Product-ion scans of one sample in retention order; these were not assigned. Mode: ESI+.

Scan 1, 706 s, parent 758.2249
mz:223.076, y:26
mz:225.041, y:47
mz:281.054, y:45
mz:299.062, y:100
mz:300.060, y:29
mz:341.015, y:37
mz:355.069, y:56
mz:359.030, y:36
mz:417.041, y:21
mz:429.083, y:35

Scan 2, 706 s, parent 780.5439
mz:129.986, y:8
mz:131.081, y:7
mz:184.075, y:100
mz:184.981, y:10
mz:325.139, y:6
mz:359.025, y:6
mz:629.574, y:6
mz:673.522, y:6
mz:698.953, y:6
mz:780.555, y:11

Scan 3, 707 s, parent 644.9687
mz:168.001, y:12
mz:203.031, y:14
mz:337.032, y:20
mz:347.283, y:11
mz:511.154, y:21
mz:516.337, y:20
mz:579.208, y:11
mz:600.998, y:10
mz:605.004, y:13
mz:644.964, y:100

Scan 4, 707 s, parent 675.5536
mz:200.977, y:15
mz:266.966, y:11
mz:292.970, y:11
mz:335.232, y:10
mz:563.427, y:13
mz:572.006, y:9
mz:572.957, y:13
mz:631.423, y:11
mz:672.455, y:13
mz:675.547, y:100

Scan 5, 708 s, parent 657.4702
mz:200.955, y:9
mz:265.250, y:10
mz:423.134, y:10
mz:490.018, y:11
mz:516.329, y:12
mz:654.929, y:11
mz:655.220, y:11
mz:655.485, y:18
mz:655.560, y:14
mz:657.473, y:100

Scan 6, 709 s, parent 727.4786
mz:239.978, y:5
mz:386.265, y:6
mz:404.192, y:5
mz:657.471, y:5
mz:664.553, y:5
mz:685.437, y:8
mz:725.171, y:10
mz:725.483, y:6
mz:725.838, y:9
mz:727.484, y:100

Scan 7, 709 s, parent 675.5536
mz:321.173, y:71
mz:407.194, y:50
mz:435.027, y:72
mz:503.951, y:96
mz:563.450, y:63
mz:607.340, y:69
mz:636.993, y:56
mz:637.043, y:68
mz:644.960, y:100
mz:673.529, y:63

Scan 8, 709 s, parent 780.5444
mz:184.074, y:100
mz:286.161, y:8
mz:325.205, y:8
mz:341.188, y:10
mz:357.073, y:14
mz:579.357, y:11
mz:644.473, y:12
mz:742.980, y:10
mz:776.524, y:9
mz:778.566, y:9

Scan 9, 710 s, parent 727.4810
mz:118.956, y:8
mz:163.149, y:7
mz:232.053, y:9
mz:685.441, y:11
mz:724.849, y:11
mz:725.111, y:7
mz:725.168, y:12
mz:725.442, y:11
mz:725.863, y:15
mz:727.481, y:100

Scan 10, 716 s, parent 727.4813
mz:265.252, y:2
mz:333.128, y:3
mz:520.928, y:2
mz:642.368, y:2
mz:724.854, y:5
mz:725.151, y:2
mz:725.185, y:2
mz:725.479, y:5
mz:725.522, y:2
mz:727.482, y:100

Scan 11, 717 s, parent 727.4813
mz:319.257, y:2
mz:531.164, y:2
mz:685.436, y:4
mz:686.433, y:3
mz:724.475, y:2
mz:724.832, y:3
mz:725.168, y:7
mz:725.530, y:4
mz:725.834, y:4
mz:727.482, y:100

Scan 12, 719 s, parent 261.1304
mz:147.083, y:8
mz:203.149, y:7
mz:210.114, y:5
mz:245.123, y:13
mz:261.131, y:100

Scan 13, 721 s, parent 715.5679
mz:125.958, y:13
mz:171.116, y:14
mz:274.996, y:13
mz:375.286, y:13
mz:413.413, y:11
mz:433.307, y:100
mz:583.068, y:12
mz:617.243, y:15
mz:668.464, y:13
mz:715.568, y:40

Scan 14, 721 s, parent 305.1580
mz:129.071, y:15
mz:161.083, y:9
mz:303.141, y:11
mz:305.159, y:100

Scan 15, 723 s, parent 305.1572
mz:289.130, y:10
mz:303.228, y:12
mz:305.156, y:100

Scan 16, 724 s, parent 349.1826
mz:121.878, y:5
mz:130.065, y:9
mz:176.101, y:8
mz:187.103, y:5
mz:253.970, y:12
mz:258.164, y:5
mz:282.147, y:9
mz:309.193, y:15
mz:349.181, y:100

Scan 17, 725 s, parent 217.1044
mz:147.089, y:10
mz:174.111, y:10
mz:198.109, y:5
mz:200.131, y:10
mz:217.102, y:100

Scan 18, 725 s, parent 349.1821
mz:216.104, y:7
mz:223.046, y:9
mz:231.053, y:9
mz:236.105, y:10
mz:239.001, y:9
mz:248.093, y:4
mz:327.965, y:6
mz:332.187, y:7
mz:347.162, y:11
mz:349.182, y:100

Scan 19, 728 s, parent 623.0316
mz:269.934, y:8
mz:329.970, y:7
mz:331.952, y:7
mz:393.972, y:23
mz:455.988, y:9
mz:476.002, y:15
mz:477.989, y:38
mz:540.010, y:100
mz:558.018, y:24
mz:623.030, y:93

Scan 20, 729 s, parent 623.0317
mz:331.953, y:18
mz:351.954, y:12
mz:393.971, y:23
mz:415.976, y:13
mz:455.993, y:10
mz:475.987, y:19
mz:477.985, y:26
mz:540.004, y:84
mz:558.017, y:26
mz:623.029, y:100

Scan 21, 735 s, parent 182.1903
mz:96.935, y:28
mz:97.968, y:16
mz:111.094, y:14
mz:124.084, y:17
mz:132.956, y:14
mz:139.120, y:18
mz:147.082, y:15
mz:163.083, y:14
mz:180.145, y:19
mz:182.190, y:100

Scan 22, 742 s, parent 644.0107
mz:126.956, y:9
mz:174.956, y:8
mz:279.086, y:9
mz:362.060, y:10
mz:388.026, y:8
mz:410.810, y:9
mz:413.009, y:11
mz:427.216, y:8
mz:601.326, y:8
mz:644.002, y:100

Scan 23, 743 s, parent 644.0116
mz:171.113, y:12
mz:237.862, y:12
mz:329.252, y:13
mz:353.963, y:17
mz:398.228, y:13
mz:445.199, y:16
mz:475.117, y:15
mz:482.739, y:19
mz:491.310, y:13
mz:644.012, y:100

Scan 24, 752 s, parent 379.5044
mz:113.962, y:30
mz:115.959, y:100
mz:133.968, y:68
mz:214.924, y:15
mz:240.918, y:14
mz:271.800, y:14
mz:314.863, y:13
mz:318.972, y:22
mz:349.962, y:16
mz:355.956, y:24

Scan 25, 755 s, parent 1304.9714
mz:622.045, y:9
mz:683.953, y:19
mz:701.966, y:100
mz:702.963, y:22
mz:703.961, y:42
mz:704.968, y:9
mz:705.977, y:9
mz:711.965, y:39
mz:712.965, y:12
mz:713.957, y:10

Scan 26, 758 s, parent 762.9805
mz:373.965, y:10
mz:540.009, y:32
mz:602.024, y:45
mz:622.027, y:16
mz:677.967, y:100
mz:678.976, y:14
mz:695.974, y:37
mz:721.960, y:84
mz:722.957, y:13
mz:739.962, y:34

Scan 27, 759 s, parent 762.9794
mz:540.004, y:21
mz:602.030, y:58
mz:603.033, y:11
mz:622.031, y:25
mz:677.961, y:100
mz:695.968, y:50
mz:705.985, y:19
mz:721.955, y:70
mz:722.947, y:15
mz:739.964, y:21

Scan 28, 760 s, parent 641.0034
mz:230.889, y:29
mz:246.866, y:43
mz:302.821, y:30
mz:334.847, y:29
mz:516.738, y:32
mz:577.615, y:33
mz:602.026, y:100
mz:603.138, y:29
mz:604.045, y:33
mz:622.026, y:33

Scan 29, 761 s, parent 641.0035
mz:230.890, y:39
mz:320.830, y:32
mz:466.710, y:42
mz:524.702, y:32
mz:581.634, y:35
mz:602.046, y:100
mz:602.107, y:56
mz:603.027, y:50
mz:622.044, y:40
mz:637.631, y:37

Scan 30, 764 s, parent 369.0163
mz:100.966, y:77
mz:142.967, y:84
mz:222.893, y:72
mz:249.975, y:84
mz:280.971, y:69
mz:290.977, y:82
mz:293.885, y:80
mz:298.990, y:100
mz:332.902, y:71
mz:339.002, y:98

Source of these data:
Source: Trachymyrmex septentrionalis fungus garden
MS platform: maXis
Sample: latitude and longitude as deposited: 33.08 N, 81.77 W; method: reverse phase C18, ESI positive, maXis Q-TOF; material: fungus garden; extract: dichloromethane-methanol 2:1
Title: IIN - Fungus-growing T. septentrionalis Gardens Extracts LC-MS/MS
